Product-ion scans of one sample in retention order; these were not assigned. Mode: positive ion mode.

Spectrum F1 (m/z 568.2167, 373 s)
[565.3707;0.285,565.2883;0.316,545.3116;0.249,488.2567;0.237,361.1374;0.253,341.1000;0.913,259.1987;0.237,217.0011;0.312,194.0931;0.269,193.0846;0.368,183.1133;0.229,151.0728;0.225,150.0617;0.241,149.0595;1.000]

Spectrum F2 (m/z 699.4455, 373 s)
[699.4434;1.000,697.4299;0.435,681.4235;0.219,663.8995;0.254,505.1629;0.246,399.1812;0.281,386.7825;0.296,385.2281;0.227,359.2585;0.223,334.8604;0.223,206.0529;0.231,151.1168;0.250,149.1292;0.231,127.0726;0.223]

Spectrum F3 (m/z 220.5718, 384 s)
[209.0629;1.000,179.8061;0.150,176.8330;0.050,163.0744;0.250,113.1289;0.400,105.0309;0.242]

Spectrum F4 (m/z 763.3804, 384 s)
[760.5353;0.450,620.2726;0.463,532.2670;0.497,531.2728;0.470,531.2567;0.409,421.2252;1.000,365.1642;0.429,255.1689;0.530,233.0813;0.510,203.0420;0.429,124.0808;0.517,123.0885;0.429,102.0674;0.443,93.0647;0.396]

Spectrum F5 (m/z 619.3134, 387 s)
[619.3097;1.000,539.3443;0.054,499.3674;0.170,471.3146;0.056,451.2995;0.058,447.3048;0.060,410.7852;0.062,363.2409;0.062,337.1087;0.065,321.2448;0.133,309.1319;0.060,243.1145;0.060,221.1528;0.056,96.0863;0.054]

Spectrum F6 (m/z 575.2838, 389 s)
[575.2820;1.000,495.3768;0.114,465.2060;0.095,342.1606;0.095,327.2035;0.108,301.1364;0.185,287.1873;0.092,279.1585;0.129,205.0881;0.111,197.1565;0.096,167.0278;0.092,155.1115;0.110,149.0221;0.140,109.0849;0.100]

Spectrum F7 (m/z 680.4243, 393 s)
[678.4688;0.214,644.4643;0.177,602.5288;0.159,601.5134;0.214,601.4695;0.288,600.4651;1.000,583.4423;0.196,345.9811;0.156,341.2018;0.167,311.1135;0.193,243.2262;0.214,215.1445;0.193,169.1879;0.172,133.0833;0.161]

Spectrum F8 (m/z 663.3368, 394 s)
[663.3360;1.000,585.4507;0.323,544.1335;0.159,543.3815;0.159,449.8186;0.152,365.1341;0.181,350.1646;0.181,249.1588;0.154,177.1002;0.142,171.1042;0.161,155.0992;0.191,151.1095;0.161,132.9865;0.152,110.1089;0.154]

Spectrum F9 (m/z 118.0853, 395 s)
[118.0862;1.000,112.3817;0.023]

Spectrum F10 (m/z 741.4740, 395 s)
[739.4536;0.463,649.4545;0.610,645.4838;0.522,644.4912;1.000,644.3514;0.412,627.4712;0.625,626.3431;0.382,585.3499;0.463,546.7846;0.382,440.2280;0.412,298.1790;0.662,289.1720;0.427,214.2166;0.404,177.1094;0.412]

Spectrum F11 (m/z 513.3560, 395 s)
[513.3535;1.000,503.3107;0.294,495.3876;0.308,457.3622;0.285,454.8347;0.285,414.7516;0.323,397.2729;0.365,389.2655;0.313,279.0430;0.285,251.2121;0.290,241.1597;0.280,181.0827;0.323,177.1088;0.318,89.0585;0.313]

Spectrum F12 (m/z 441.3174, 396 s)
[441.3202;1.000,403.1899;0.111,381.2867;0.271,365.3432;0.118,241.1659;0.111,236.1204;0.104,235.1683;0.104,210.1165;0.120,195.1771;0.123,183.1108;0.104,175.1480;0.106,135.1156;0.130,135.0740;0.107,88.0465;0.116]

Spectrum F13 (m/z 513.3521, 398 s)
[511.3278;1.000,506.1106;0.629,466.3088;0.680,458.3286;0.639,455.3232;0.794,453.3289;0.629,421.2992;0.649,414.7636;0.752,302.2743;0.649,273.7188;0.722,229.2159;0.784,227.2637;0.649,226.1592;0.619,89.0622;0.814]

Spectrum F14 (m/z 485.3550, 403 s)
[485.3533;0.375,477.3391;0.590,465.3349;0.380,368.2784;0.356,335.7597;0.581,319.2801;0.337,283.2227;0.342,243.1704;0.361,210.1163;0.415,177.1134;0.893,169.1982;0.337,140.0683;0.571,133.0845;1.000,85.0963;0.356]

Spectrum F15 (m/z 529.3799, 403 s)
[527.4260;0.485,509.4116;0.776,482.5195;0.597,459.0227;0.485,437.2880;0.545,322.7492;0.589,238.1621;0.537,221.1479;0.769,181.1308;0.492,181.0853;0.478,177.1055;0.485,133.0851;1.000,124.0778;0.597,89.0628;0.567]

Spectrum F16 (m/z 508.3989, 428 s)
[437.3292;0.417,413.3204;0.517,327.1982;0.422,311.2946;1.000,224.1992;0.367,211.1606;0.489,191.1420;0.444,168.0674;0.383,153.0888;0.422,125.0931;0.478,121.0678;0.383,119.0887;0.450,107.0863;0.400,89.0613;0.450]

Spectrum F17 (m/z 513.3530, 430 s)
[513.3557;1.000,510.8215;0.148,466.0681;0.196,441.3042;0.156,439.3020;0.148,435.2975;0.146,397.2730;0.156,384.2920;0.144,329.3032;0.177,313.3050;0.156,283.2659;0.139,249.1449;0.172,227.1198;0.172,221.1113;0.144]

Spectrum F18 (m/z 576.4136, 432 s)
[576.4146;1.000,573.4757;0.060,497.4214;0.075,496.4118;0.105,493.2770;0.071,479.3921;0.064,397.3476;0.086,366.1982;0.056,183.0729;0.070,178.1121;0.061,177.1091;0.085,133.0856;0.091,93.0666;0.102,89.0626;0.059]

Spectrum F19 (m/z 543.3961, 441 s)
[541.4207;0.516,541.3737;0.762,540.4050;1.000,538.3621;0.554,536.3806;0.531,534.8843;0.485,329.3183;0.523,317.2306;0.516,308.2242;0.600,305.7582;0.546,265.1797;0.569,245.0497;0.500,198.0874;0.539,133.0829;0.746]

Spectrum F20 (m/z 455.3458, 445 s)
[453.3231;0.515,447.3177;0.479,446.8257;0.551,438.3193;0.377,397.2440;0.551,351.2054;0.403,348.7158;0.949,340.2062;1.000,210.1125;0.403,197.1119;0.729,177.1090;0.832,164.1067;0.418,140.1174;0.469,133.0860;0.454]

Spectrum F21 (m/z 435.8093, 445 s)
[433.3392;0.368,421.3502;1.000,417.3356;0.697,329.1890;0.687,318.1925;0.400,210.1163;0.389,195.1214;0.411,166.0940;0.406,145.0811;0.438,137.1309;0.362,110.1025;0.373,99.0573;0.357,95.0873;0.406,90.0631;0.357]

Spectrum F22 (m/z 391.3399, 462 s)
[391.3363;0.735,375.2469;0.513,359.1980;1.000,289.1179;0.915,207.1331;0.547,195.1212;0.615,183.0780;0.957,177.1298;0.786,171.0808;0.684,167.0332;0.496,151.1022;0.530,135.0818;0.957,133.1494;0.573,133.0842;0.598]

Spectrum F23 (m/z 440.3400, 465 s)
[434.2948;0.522,432.3275;0.706,343.3204;0.507,329.1873;0.537,318.6981;0.463,318.1934;1.000,274.1599;0.581,175.1165;0.676,173.1516;0.478,147.1140;0.860,144.0749;0.478,133.0846;0.647,111.1167;0.471,109.1037;0.463]

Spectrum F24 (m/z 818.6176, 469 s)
[818.6194;1.000,761.1190;0.224,724.2874;0.213,680.4539;0.287,437.3128;0.239,385.0135;0.198,365.1567;0.198,206.1300;0.198,195.1603;0.206,173.1018;0.206,143.1124;0.239,133.0863;0.235,111.1103;0.198,87.0457;0.276]

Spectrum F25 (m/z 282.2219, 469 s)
[282.2203;1.000,265.1437;0.126,263.2567;0.105,247.2513;0.099,242.2443;0.107,215.0639;0.107,134.0983;0.105,123.0775;0.126,121.1050;0.128,115.0932;0.120,112.1226;0.107,101.0577;0.124,97.0634;0.124,80.9468;0.103]

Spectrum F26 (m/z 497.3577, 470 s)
[497.3549;1.000,495.3433;0.241,495.3321;0.178,423.2722;0.172,382.2870;0.178,381.2756;0.581,301.1831;0.178,283.2618;0.342,228.1877;0.170,199.0256;0.164,133.0827;0.307,117.0916;0.195,114.0951;0.170,95.0505;0.158]

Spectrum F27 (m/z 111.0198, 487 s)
[97.0083;1.000]

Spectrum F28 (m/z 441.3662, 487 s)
[439.3563;0.761,439.3187;0.761,423.3627;0.970,396.4361;0.761,356.2616;0.866,342.1092;0.940,295.2988;0.776,193.1658;0.851,185.1339;0.776,175.1346;0.851,149.1268;0.866,109.1115;1.000,107.0905;0.866,95.0873;0.985]

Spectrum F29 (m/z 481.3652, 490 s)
[481.3632;1.000,479.3555;0.290,436.3991;0.143,435.3615;0.145,419.3473;0.200,343.3277;0.160,307.1884;0.145,280.2864;0.141,189.0111;0.127,183.9510;0.116,139.1474;0.119,133.0874;0.145,97.0965;0.132,96.0903;0.119]

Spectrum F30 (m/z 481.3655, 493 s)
[481.3631;1.000,479.3384;0.270,463.3921;0.252,424.0130;0.129,287.1505;0.151,271.2708;0.136,267.1415;0.138,193.1190;0.143,167.0374;0.138,157.1597;0.180,150.0277;0.147,149.0228;0.205,147.1153;0.145,89.0585;0.154]

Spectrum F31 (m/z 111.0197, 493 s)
[111.0181;0.632,109.5152;0.544,108.5375;0.176,108.5187;1.000,101.8447;0.202,100.5049;0.500,100.4053;0.509,99.5109;0.430]

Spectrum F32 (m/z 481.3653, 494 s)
[481.3670;1.000,479.3424;0.285,463.3998;0.953,463.3388;0.245,420.3410;0.217,415.2699;0.217,246.1711;0.265,239.1507;0.328,223.2420;0.249,223.1295;0.213,155.1339;0.202,149.0246;0.249,89.0585;0.245,80.0266;0.206]

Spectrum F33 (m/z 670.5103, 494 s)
[670.5157;1.000,668.9703;0.178,653.5396;0.218,447.2883;0.181,397.9856;0.174,386.2317;0.174,373.2278;0.191,353.2067;0.171,331.2327;0.195,292.1272;0.181,244.1696;0.188,145.1195;0.185,133.0947;0.208,88.9760;0.171]

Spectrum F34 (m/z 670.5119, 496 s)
[670.5039;1.000,564.3884;0.320,447.2972;0.360,387.2424;0.330,315.0849;0.320,303.1946;0.305,294.2752;0.289,277.2197;0.335,239.1388;0.350,236.8235;0.284,205.1068;0.289,140.0729;0.310,133.0905;0.315,81.0310;0.335]

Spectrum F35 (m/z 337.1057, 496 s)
[337.1090;1.000,335.2610;0.352,319.2910;0.416,319.1702;0.264,298.8145;0.256,297.2735;0.328,221.0820;0.384,219.8659;0.256,200.8613;0.296,199.7809;0.048,175.1427;0.288,123.1151;0.512,102.8563;0.048]

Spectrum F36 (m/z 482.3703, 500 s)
[482.3696;0.475,479.3071;0.344,464.4073;0.449,463.3962;0.732,381.3329;0.490,309.2372;0.581,239.1530;0.399,231.1939;0.434,185.1610;0.389,176.1387;0.374,168.1038;0.318,117.0896;0.692,115.1105;1.000,115.0806;0.323]

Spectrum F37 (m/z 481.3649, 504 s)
[481.3651;1.000,464.3394;0.136,436.3630;0.120,409.3403;0.115,372.2836;0.152,291.2207;0.136,231.1674;0.120,173.1541;0.225,149.0152;0.120,141.1690;0.140,140.0686;0.149,123.1195;0.131,121.1051;0.117,89.0604;0.131]

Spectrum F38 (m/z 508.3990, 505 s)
[508.4023;1.000,505.3557;0.431,423.3091;0.469,350.7339;0.477,307.8679;0.562,285.8214;0.477,224.2053;0.446,177.1134;0.477,175.1505;0.469,162.9146;0.654,137.1286;0.516,125.0940;0.454,99.0454;0.584,94.0801;0.477]

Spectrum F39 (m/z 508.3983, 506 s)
[489.7890;0.744,451.3418;0.755,443.3448;0.712,375.7551;0.691,244.1633;0.712,236.9824;0.734,147.1163;0.734,139.1497;0.670,132.0916;0.936,122.1003;0.681,105.0676;1.000,104.0715;0.723,101.0589;0.851,95.0843;0.691]

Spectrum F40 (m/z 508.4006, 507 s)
[508.4072;1.000,490.3590;0.624,309.2772;0.822,282.1733;0.493,276.7333;0.480,175.1375;0.548,175.1059;0.507,143.1043;0.541,137.1382;0.486,135.1132;0.568,125.0940;0.760,115.0698;0.480,87.0451;0.891,81.0673;0.760]

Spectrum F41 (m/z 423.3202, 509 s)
[400.2370;0.536,395.2339;1.000,378.2276;0.457,377.2224;0.906,359.2080;0.580,197.0480;0.449,175.0062;0.507,174.9873;0.580,173.1360;0.478,167.0348;0.500,160.9896;0.558,111.0476;0.442,109.1037;0.449,89.0567;0.442]

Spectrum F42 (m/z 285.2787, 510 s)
[285.2822;1.000,237.9016;0.279,218.9149;0.255,218.1038;0.036,216.9252;0.273,201.1826;0.236,181.1577;0.273,167.1411;0.273,167.1026;0.394,123.0776;0.321,111.0832;0.309,103.0742;0.279,101.0658;0.273,95.0855;0.085]

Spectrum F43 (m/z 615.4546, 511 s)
[613.4459;0.578,612.4583;0.532,607.4506;0.442,597.5587;1.000,393.7536;0.487,362.2492;0.428,316.6996;0.428,289.6793;0.428,285.8149;0.455,254.1383;0.455,221.1353;0.480,184.8932;0.442,145.1100;0.448,131.1088;0.435]

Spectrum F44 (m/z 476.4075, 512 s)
[441.3716;0.877,423.3953;0.516,423.3571;0.492,319.3158;0.554,203.1754;0.516,155.1429;0.685,137.1404;0.508,136.0113;0.539,135.1178;0.677,133.0989;0.469,125.0972;1.000,121.0636;0.492,109.1028;0.523,95.0835;0.492]

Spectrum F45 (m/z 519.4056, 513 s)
[511.3969;0.219,301.2308;0.139,298.7382;0.192,289.2389;0.146,269.7203;0.216,243.1728;0.224,233.1734;0.203,231.1955;0.290,214.1558;0.174,185.1339;0.131,173.1534;1.000,117.0900;0.402,115.1120;0.731,101.0987;0.123]

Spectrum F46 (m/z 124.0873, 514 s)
[124.0871;1.000,93.9588;0.421]

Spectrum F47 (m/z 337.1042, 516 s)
[337.1020;1.000,335.2173;0.674,334.1481;0.430,325.1574;0.372,320.8629;0.849,319.0530;0.267,263.0699;0.582,256.2660;0.500,210.9414;0.582,184.1695;0.546,165.1578;0.372,165.0914;0.174,151.0998;0.256]

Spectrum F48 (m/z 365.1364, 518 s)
[365.1333;1.000,363.2951;0.183,363.1731;0.158,320.8737;0.203,307.1571;0.213,254.2556;0.223,233.1484;0.173,229.1348;0.198,211.0772;0.173,184.8831;0.193,165.1604;0.292,149.0251;0.322,90.9767;0.223,80.9433;0.218]

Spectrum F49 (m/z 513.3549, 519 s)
[513.3564;1.000,459.3725;0.348,454.4730;0.360,382.0435;0.378,310.8964;0.384,297.2132;0.756,223.0492;0.342,177.0475;0.396,155.1414;0.348,148.1189;0.348,133.0866;0.408,123.0446;0.634,115.0763;0.342,113.1291;0.372]

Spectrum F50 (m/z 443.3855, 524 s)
[441.3568;0.759,441.3049;0.771,315.0920;0.675,285.2624;0.711,163.1483;0.711,147.1150;1.000,145.1020;0.771,141.0925;0.675,136.1180;0.699,135.1188;0.711,123.1615;0.687,111.1146;0.759,107.0775;0.892,96.0884;0.711]

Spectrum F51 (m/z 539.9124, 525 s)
[405.3241;0.258,349.2740;0.247,307.2440;0.224,243.1763;0.324,214.1554;0.309,177.1425;0.189,175.1318;0.314,173.1535;0.521,145.1266;0.217,117.0902;1.000,116.1179;0.191,115.1125;0.653,101.0989;0.191,76.0735;0.296]

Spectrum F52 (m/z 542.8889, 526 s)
[509.4120;0.381,431.1365;0.465,291.2206;0.433,235.7904;0.335,231.1972;0.972,214.1564;0.554,175.1294;0.442,174.1522;0.777,173.1538;0.809,157.0985;0.349,152.1474;0.326,117.0895;0.791,115.1109;1.000,115.0719;0.367]

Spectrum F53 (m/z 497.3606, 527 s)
[497.3633;0.727,495.3627;1.000,495.3082;0.403,494.5762;0.396,477.3848;0.417,362.9644;0.396,339.2180;0.403,307.1951;0.453,287.2144;0.396,247.0576;0.396,226.9574;0.432,211.0972;0.417,183.0955;0.554,145.1027;0.410]

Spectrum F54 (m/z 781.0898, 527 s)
[781.1011;0.538,778.5151;0.322,482.3841;0.327,463.7239;0.337,444.8152;0.317,298.7430;0.317,280.2097;0.347,269.7260;0.332,233.1739;0.488,173.1543;0.708,128.0785;0.357,115.1091;1.000,100.0829;0.402,92.9056;0.317]

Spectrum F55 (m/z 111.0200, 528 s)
[111.0182;0.840,109.0351;0.130,108.8546;0.198,107.0103;0.397,106.0173;0.527,100.9559;0.427,100.0292;0.145,98.0072;0.443,97.0088;1.000,91.0051;0.275,88.0036;0.878]

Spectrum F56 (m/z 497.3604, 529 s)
[495.3607;0.772,481.3872;0.670,479.4069;0.704,465.3952;0.716,455.0832;0.625,399.2933;1.000,320.8308;0.750,294.9337;0.613,271.2316;0.727,253.2516;0.761,239.1634;0.636,185.1393;0.682,175.1427;0.682,95.0874;0.750]

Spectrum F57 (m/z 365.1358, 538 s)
[365.1337;1.000,348.2665;0.477,347.2841;0.295,320.8665;0.409,265.3253;0.409,252.8754;0.295,226.9554;0.417,223.8693;0.295,202.9035;0.538,184.8914;0.409,158.9640;0.409,147.9954;0.326,106.0235;0.424,90.9748;0.364]

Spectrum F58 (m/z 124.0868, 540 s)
[124.0884;1.000,82.9462;0.144]

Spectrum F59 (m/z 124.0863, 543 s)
[124.0883;1.000,124.0357;0.238,123.0919;0.315,122.9828;0.199]

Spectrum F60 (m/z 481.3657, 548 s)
[481.3606;1.000,479.4467;0.265,464.3757;0.243,366.2904;0.243,300.8147;0.239,283.2633;0.248,279.2095;0.283,229.1351;0.283,219.0916;0.261,213.1388;0.239,175.9568;0.265,149.1368;0.319,123.1197;0.274,112.0702;0.230]

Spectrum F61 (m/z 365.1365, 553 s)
[365.1374;1.000,363.2076;0.238,340.1971;0.227,337.1752;0.285,334.6757;0.378,321.8612;0.279,319.2843;0.291,298.8699;0.215,258.8601;0.320,208.9140;0.267,184.8868;0.657,179.0902;0.273,158.9581;0.360,83.0840;0.326]

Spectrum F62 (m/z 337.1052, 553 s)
[337.1027;1.000,335.1851;0.274,321.2588;0.393,319.2772;0.326,279.8876;0.378,268.8474;0.141,268.1014;0.289,263.9609;0.044,250.9259;0.467,238.9025;0.385,223.1058;0.281,158.9632;0.326,125.8612;0.281,111.0812;0.170]

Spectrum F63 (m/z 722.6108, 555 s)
[722.6131;0.523,720.6390;0.176,720.6274;0.198,450.7339;0.110,283.2625;0.338,279.2311;0.170,269.2466;0.144,265.9439;0.118,255.2310;1.000,241.2143;0.218,227.2034;0.178,226.9522;0.150,184.8864;0.110,121.0613;0.174]

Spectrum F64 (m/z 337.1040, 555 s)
[337.1044;1.000,335.1916;0.434,312.9007;0.239,297.0643;0.451,277.8620;0.221,242.8450;0.257,241.1256;0.257,221.9162;0.265,197.0785;0.416,190.9015;0.442,184.8904;0.407,164.9457;0.389,157.0487;0.504,133.9718;0.257]

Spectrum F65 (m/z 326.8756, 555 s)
[311.2866;0.328,311.2151;0.336,282.2733;0.448,280.8690;0.304,261.8877;0.344,256.9600;0.320,235.8942;0.424,212.8802;0.392,200.9598;0.504,190.9042;0.432,177.1637;0.456,158.9904;0.416,158.9636;0.848,90.9752;1.000]

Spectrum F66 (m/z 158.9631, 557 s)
[158.9604;0.659,117.9516;0.648,91.9806;0.714,90.9753;1.000]

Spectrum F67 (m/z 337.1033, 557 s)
[337.0994;1.000,335.3084;0.185,335.1863;0.271,296.9686;0.105,296.2770;0.105,270.8717;0.290,269.0622;0.290,251.1114;0.352,221.0348;0.271,190.9016;0.296,184.8933;0.321,139.0560;0.358,135.0024;0.265,132.9866;0.284]

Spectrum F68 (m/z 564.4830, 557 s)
[564.4825;0.785,269.2579;0.402,256.2374;0.268,243.1582;0.349,240.9160;0.383,226.9534;0.526,219.1620;0.311,199.9608;0.263,185.1510;1.000,184.8879;0.254,171.1372;0.536,153.0906;0.306,132.9889;0.321,117.0896;0.287]

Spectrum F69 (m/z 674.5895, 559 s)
[674.5863;1.000,672.5240;0.519,672.4872;0.354,671.8944;0.316,667.4959;0.302,640.9551;0.373,361.9316;0.373,344.2346;0.358,295.2595;0.358,282.2468;0.481,281.2458;0.802,272.2115;0.340,208.2219;0.321,142.9399;0.495]

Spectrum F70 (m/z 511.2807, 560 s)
[511.2857;0.196,469.3190;0.096,465.3910;0.135,381.3482;0.113,229.1318;0.093,189.1669;0.088,142.9699;0.096,142.9384;1.000,136.1203;0.093,129.0501;0.093,127.1444;0.131,109.1037;0.091,107.0906;0.093,90.9805;0.091]

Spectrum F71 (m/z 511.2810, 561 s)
[511.2842;0.269,496.4666;0.108,492.0823;0.114,491.4619;0.162,491.3638;0.110,396.8408;0.101,323.2499;0.124,311.2577;0.103,310.8825;0.099,263.2346;0.106,168.9193;0.099,142.9375;1.000,98.1376;0.119,87.1052;0.108]

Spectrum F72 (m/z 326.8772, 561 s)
[310.3080;0.439,305.8765;0.333,285.1903;0.366,283.9060;0.423,283.1763;0.439,261.8913;0.366,240.0930;0.471,210.9099;0.342,209.9064;0.325,192.8735;0.585,183.0975;0.423,175.1324;0.415,158.9655;0.447,90.9771;1.000]

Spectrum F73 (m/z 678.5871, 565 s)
[678.5870;0.440,676.6633;0.079,553.3115;0.093,511.2868;0.079,363.9232;0.077,283.2586;0.108,282.8557;0.113,269.2445;0.135,256.2390;0.178,255.2307;1.000,241.2165;0.135,227.2008;0.102,190.9152;0.079,142.9385;0.167]

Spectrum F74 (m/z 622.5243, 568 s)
[622.5266;1.000,619.5026;0.309,561.4593;0.369,358.2392;0.355,269.2601;0.401,231.1952;0.290,214.1531;0.332,199.1700;0.792,185.1545;0.889,173.1520;0.304,171.1395;0.516,162.9075;0.318,149.0981;0.318,101.1000;0.309]

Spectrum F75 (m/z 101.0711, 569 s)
[101.0719;1.000,96.8970;0.292]

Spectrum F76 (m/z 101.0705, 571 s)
[101.0714;1.000,83.8576;0.529]

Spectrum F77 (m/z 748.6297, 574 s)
[748.6279;0.871,746.6389;0.238,746.5876;0.153,450.7392;0.131,442.7099;0.142,309.2750;0.265,282.2508;0.398,281.2457;1.000,273.7294;0.164,267.2293;0.151,253.2170;0.184,205.1954;0.162,166.1714;0.131,117.0906;0.149]

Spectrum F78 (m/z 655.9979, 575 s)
[422.3420;0.287,289.2354;0.284,251.1969;0.259,243.1813;0.319,233.1758;0.826,231.1967;0.309,214.1569;0.270,204.1517;0.273,176.1363;0.287,175.1799;0.255,174.1603;0.333,173.1540;0.805,117.0897;0.578,115.1122;1.000]

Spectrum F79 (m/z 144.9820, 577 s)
[144.9813;0.706,131.9631;0.198,121.9863;0.077,121.9655;1.000,103.9557;0.242,84.0781;0.282]

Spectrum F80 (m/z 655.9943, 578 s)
[589.4647;0.179,480.3898;0.197,347.2786;0.166,336.7661;0.161,307.2633;0.161,269.7266;0.168,241.2061;0.179,232.8541;0.159,231.1938;0.234,214.1497;0.283,173.1545;0.164,115.1107;1.000,115.0763;0.161,101.0947;0.277]

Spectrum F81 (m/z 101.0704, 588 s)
[101.0735;1.000]

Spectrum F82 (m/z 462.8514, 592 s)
[461.3051;0.448,429.4097;0.343,360.1566;0.343,352.8077;0.420,320.8598;0.357,294.9376;0.615,272.2020;0.371,265.1934;0.441,226.9487;1.000,183.2092;0.343,159.9673;0.371,158.9682;0.566,90.9782;0.783,86.1044;0.448]

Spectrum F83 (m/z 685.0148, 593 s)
[681.5460;0.356,543.3873;0.381,485.3404;0.348,280.9091;0.385,273.1963;0.316,272.1983;0.771,241.1998;0.406,231.2006;0.320,226.9503;0.430,214.1524;0.521,173.1522;1.000,159.1352;0.332,117.0904;0.611,115.1090;0.574]

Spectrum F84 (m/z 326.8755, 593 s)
[325.2327;0.246,309.2230;0.204,232.9147;0.171,209.9148;0.081,192.9478;0.190,190.9126;0.180,165.1271;0.232,158.9656;0.483,146.9091;0.199,107.9791;0.332,90.9758;1.000]

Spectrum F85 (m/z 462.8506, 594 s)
[352.8183;0.339,346.7951;0.339,326.9162;0.278,296.9103;0.256,294.9460;0.339,226.9489;1.000,226.2640;0.322,185.8839;0.250,158.9624;0.267,133.0851;0.350,132.9865;0.267,112.1185;0.272,107.9667;0.406,90.9778;0.511]

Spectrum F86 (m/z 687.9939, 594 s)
[686.4398;0.387,368.2633;0.403,283.2698;0.381,272.6971;1.000,272.1991;0.492,243.1772;0.365,233.1732;0.591,185.1663;0.403,185.1311;0.674,174.1536;0.591,173.1520;0.978,115.1143;0.437,101.0954;0.961,96.9223;0.381]

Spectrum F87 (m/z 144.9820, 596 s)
[144.9808;0.838,131.9630;0.406,128.0829;0.168,121.9654;1.000,105.9557;0.165,103.9550;0.371]

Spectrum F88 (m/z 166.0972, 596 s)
[166.0993;1.000,148.1015;0.241,148.0831;0.231,125.0884;0.491,124.1114;0.296,124.0838;0.245]

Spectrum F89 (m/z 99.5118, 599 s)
[98.0070;0.314,97.0273;0.428,97.0085;0.292,95.9403;0.075,91.0259;0.126,88.9991;0.174,88.0231;1.000,88.0040;0.680,87.0030;0.104,80.9916;0.091,79.0184;0.154]

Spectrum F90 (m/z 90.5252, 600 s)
[89.0228;0.132,88.9985;0.074,88.9028;0.039,88.0218;1.000,87.9737;0.068,87.8954;0.053,87.0037;0.147,79.0159;0.197,77.9963;0.070]

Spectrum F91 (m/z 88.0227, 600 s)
[86.1153;0.140,86.0052;1.000,79.0143;0.081,78.9984;0.441]

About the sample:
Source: Homo sapiens
Mass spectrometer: maXis
Time: week 9
Clinical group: healthy
Method: C18 positive ESI, maXis Q-TOF
Material: skin swab, Arm
Treatment: personal products resumed
Dataset: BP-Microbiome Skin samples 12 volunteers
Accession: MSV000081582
